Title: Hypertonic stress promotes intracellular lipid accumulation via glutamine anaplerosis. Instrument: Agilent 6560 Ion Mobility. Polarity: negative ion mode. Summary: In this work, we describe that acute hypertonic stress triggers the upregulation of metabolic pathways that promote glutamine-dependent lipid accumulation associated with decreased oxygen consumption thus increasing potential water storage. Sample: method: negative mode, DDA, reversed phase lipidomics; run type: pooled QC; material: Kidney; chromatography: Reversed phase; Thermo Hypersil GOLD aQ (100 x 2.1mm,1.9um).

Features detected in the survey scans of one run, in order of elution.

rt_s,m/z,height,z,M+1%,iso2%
936,924.675,1.5e4,-,-,-
936,810.682,1.4e4,1,55,-
938,860.688,2.2e4,-,-,-
939,747.723,2.6e4,1,57,22
939,770.607,1.1e4,1,47,-
941,712.646,2.8e4,1,53,-
941,984.741,1.2e4,1,68,-
942,834.669,1.2e4,1,32,-
943,680.620,9.8e4,1,49,13
945,871.685,2.7e4,-,-,-
947,845.675,1.5e5,-,-,-
947,847.681,2.2e4,-,-,-
948,239.059,2.1e4,1,22,-
948,678.641,2.1e4,1,50,-
948,313.078,1.1e4,1,35,-
949,1009.747,1.3e4,1,73,-
953,810.639,2.0e4,1,52,-
953,986.758,1.6e4,1,68,-
956,784.624,9.9e4,1,49,-
957,960.743,1.9e4,1,71,-
958,720.652,1.8e4,1,52,16
958,898.690,1.4e4,1,57,-
959,112.985,3.3e4,-,-,-
959,885.707,3.0e4,1,58,20
959,648.630,2.6e4,1,48,15
959,762.623,1.9e4,1,49,16
960,694.636,1.7e6,1,44,11
961,872.676,1.3e5,1,51,18
961,914.684,6.3e4,1,55,18
961,1509.326,1.1e4,1,109,55
962,596.526,4.7e4,1,41,-
962,832.608,1.1e4,-,-,-
963,786.638,6.6e4,1,50,15
964,846.661,3.5e5,1,50,15
964,888.670,7.3e4,1,57,18
964,1674.380,3.2e4,1,115,61
965,859.692,1.3e6,1,53,14
965,1661.349,2.1e4,1,94,59
965,927.678,4.2e4,1,55,-
967,239.059,1.9e4,1,23,-
967,313.078,1.5e4,1,29,21
967,165.041,1.1e4,-,-,-
968,820.643,4.5e4,1,49,-
968,1004.768,1.7e4,1,72,-
969,759.759,2.2e4,1,49,-
972,828.649,9.2e4,1,56,16
972,697.654,1.1e4,-,-,-
974,1011.763,1.5e4,1,69,33
975,789.770,1.5e4,1,58,25
975,1037.779,1.2e4,1,73,28
976,708.651,1.4e4,1,50,-
977,980.768,1.4e4,1,67,23
979,954.752,2.5e4,1,64,25
980,680.655,1.2e4,1,50,-
984,988.773,1.4e4,1,63,-
984,239.059,1.3e4,-,-,-
991,722.667,1.1e4,1,71,-
996,938.757,2.7e4,1,74,-
998,1039.794,1.3e4,1,66,28
1000,239.060,1.3e4,-,-,-
1002,801.806,1.3e4,1,63,23
1002,940.770,1.2e4,1,53,-
1005,982.784,5.9e4,1,61,22
1020,1421.946,1.3e4,1,84,-
1031,916.700,2.6e4,-,-,-
1031,1424.966,1.3e4,-,-,-
1031,900.705,1.3e4,1,60,-
1032,1397.947,3.2e4,1,83,-
1033,1371.932,3.7e4,1,85,40
1034,917.704,1.5e4,-,-,-
1035,1423.962,1.6e4,-,-,-
1038,874.690,4.5e4,1,54,-
1045,1449.977,1.2e4,1,93,-
1049,239.059,1.1e4,-,-,-
1057,1399.964,1.1e5,1,88,40
1057,1425.979,6.7e4,1,89,-
1057,1451.993,1.8e4,-,-,-
1060,1452.998,1.6e4,-,-,-
1060,1421.944,1.1e4,-,-,-
1062,1373.947,1.7e4,1,86,38
1063,473.282,1.2e4,1,33,-
1077,1413.979,1.4e4,1,77,40
1081,248.973,3.9e4,-,-,-
1089,1454.010,2.9e4,1,93,43
1090,1427.995,9.2e4,1,84,39
1096,1401.978,4.1e4,1,79,-
1097,473.282,1.2e4,-,-,-
1099,1403.986,1.6e4,1,30,-
1127,1457.030,1.8e4,1,49,-
1130,1456.026,2.1e4,-,-,-
1135,1430.009,2.0e4,1,83,44
1143,1403.994,2.1e4,1,85,43
1187,1174.034,1.3e4,1,90,36
1369,810.527,1.3e4,1,47,-
1370,844.606,1.8e4,1,48,15
1371,816.574,1.2e4,1,54,15
1372,788.545,9.7e4,1,47,13
1372,760.514,1.7e4,1,45,14
1372,158.975,1.5e4,-,-,-
1372,666.510,1.1e4,1,41,-
